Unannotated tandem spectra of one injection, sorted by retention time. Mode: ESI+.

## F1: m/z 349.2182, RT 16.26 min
peak_mz, Relative intensity
102.859, 100.0
191.198, 60.6
194.107, 63.6
200.988, 56.1
225.220, 53.0
238.068, 77.3
244.122, 62.1
256.219, 71.2
267.858, 62.1
271.174, 72.7
282.265, 57.6
288.130, 68.2
305.262, 57.6
330.174, 62.1
332.664, 87.9
347.175, 94.0
347.257, 75.8

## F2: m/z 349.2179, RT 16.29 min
peak_mz, Relative intensity
221.156, 100.0
261.251, 67.2
289.344, 72.1
297.261, 67.2
305.293, 59.0
307.795, 65.5
317.071, 73.7
347.198, 73.7

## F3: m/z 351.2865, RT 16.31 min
peak_mz, Relative intensity
149.023, 6.1
198.844, 6.4
205.117, 6.0
215.095, 6.0
253.211, 6.6
263.211, 5.4
293.230, 6.6
304.949, 8.1
315.224, 6.3
323.132, 6.6
349.183, 100.0
349.243, 8.0
349.288, 6.1

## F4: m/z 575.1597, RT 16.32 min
peak_mz, Relative intensity
68.892, 61.0
80.940, 64.6
153.076, 59.7
165.976, 54.9
178.980, 59.7
233.032, 81.7
234.051, 64.6
268.970, 48.8
290.062, 53.6
294.991, 59.7
297.135, 56.1
329.972, 56.1
335.082, 51.2
387.019, 75.6
405.020, 59.7
419.103, 78.0
435.119, 58.5
450.433, 51.2
481.053, 58.5
533.263, 100.0
573.320, 63.4
573.398, 53.6

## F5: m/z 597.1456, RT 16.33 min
peak_mz, Relative intensity
120.990, 54.0
158.965, 100.0
181.953, 49.4
199.088, 49.4
216.926, 64.4
266.930, 56.3
309.204, 62.1
345.234, 48.3
358.004, 50.6
375.166, 49.4
454.369, 58.6
472.968, 64.4
478.211, 54.0
492.190, 50.6
542.329, 68.9
557.379, 55.2
562.352, 58.6
575.095, 52.9
581.355, 62.1
594.267, 56.3
595.224, 52.9
595.588, 65.5

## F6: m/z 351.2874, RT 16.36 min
peak_mz, Relative intensity
51.075, 3.6
53.941, 3.9
105.040, 5.6
145.101, 4.3
150.128, 3.7
164.137, 4.3
184.939, 3.7
193.046, 4.9
229.162, 3.8
283.710, 3.9
291.188, 3.8
293.130, 5.2
306.842, 3.7
309.202, 4.8
327.715, 3.7
331.306, 4.0
345.815, 6.0
349.027, 4.8
349.090, 3.6
349.181, 100.0
349.269, 3.5
349.298, 4.3

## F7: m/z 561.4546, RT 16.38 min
peak_mz, Relative intensity
127.107, 69.5
157.071, 81.4
166.089, 86.5
217.084, 100.0
243.023, 61.0
260.968, 76.3
280.702, 74.6
281.112, 95.0
285.100, 67.8
297.242, 74.6
299.203, 61.0
351.242, 86.5
428.460, 66.1
473.388, 66.1
500.268, 62.7
517.263, 83.1
518.283, 64.4
519.162, 72.9
526.055, 76.3
542.301, 62.7
549.257, 66.1
555.243, 76.3

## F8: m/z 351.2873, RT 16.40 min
peak_mz, Relative intensity
95.085, 5.6
97.052, 5.8
123.118, 4.9
124.844, 4.9
126.903, 5.3
147.069, 5.5
150.934, 5.4
194.104, 5.7
237.228, 7.0
243.017, 5.0
253.110, 5.7
273.892, 5.8
284.728, 5.1
284.929, 5.1
309.212, 6.4
310.163, 5.6
311.261, 5.1
324.113, 5.6
336.767, 5.0
342.161, 5.5
349.183, 100.0
349.236, 6.3

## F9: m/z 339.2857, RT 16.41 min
peak_mz, Relative intensity
52.059, 71.2
125.018, 100.0
138.101, 80.8
149.975, 84.6
189.104, 84.6
190.874, 100.0
193.991, 80.8
224.203, 82.7
231.128, 67.3
231.213, 84.6
239.157, 75.0
247.749, 67.3
249.230, 88.5
260.229, 84.6
271.165, 88.5
272.993, 75.0
300.931, 80.8
302.286, 96.2
305.773, 100.0
312.815, 73.1
315.016, 92.4
337.677, 92.4

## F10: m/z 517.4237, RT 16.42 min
peak_mz, Relative intensity
126.053, 51.3
138.059, 59.0
163.827, 55.2
207.100, 60.3
255.210, 57.7
315.192, 70.5
324.794, 56.4
329.094, 50.0
339.211, 56.4
341.131, 61.5
351.255, 60.3
351.729, 57.7
358.137, 68.0
359.245, 73.1
451.168, 60.3
456.328, 56.4
468.473, 51.3
475.152, 55.2
490.228, 51.3
500.474, 53.8
515.345, 100.0
515.397, 51.3

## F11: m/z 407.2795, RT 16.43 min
peak_mz, Relative intensity
83.965, 7.9
90.976, 6.2
167.977, 6.9
197.980, 5.7
203.865, 5.5
226.060, 5.0
235.093, 8.1
277.252, 5.2
296.140, 6.2
339.249, 100.0
340.015, 5.2
340.255, 14.0
341.102, 5.1
342.250, 3.8
389.298, 5.4
404.331, 5.1
405.252, 3.4
405.295, 10.3
405.400, 6.2

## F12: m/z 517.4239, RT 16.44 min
peak_mz, Relative intensity
129.984, 61.6
226.947, 78.9
260.091, 67.3
278.808, 69.3
305.192, 88.5
322.803, 69.3
343.219, 88.5
354.122, 86.6
429.346, 80.8
455.185, 71.2
506.749, 100.0
511.883, 69.3
515.243, 71.2
515.364, 59.6

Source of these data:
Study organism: Microbial and fungal isolates from lichen
MS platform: maXis
Material: agar culture extract
Project: Lichen isolates
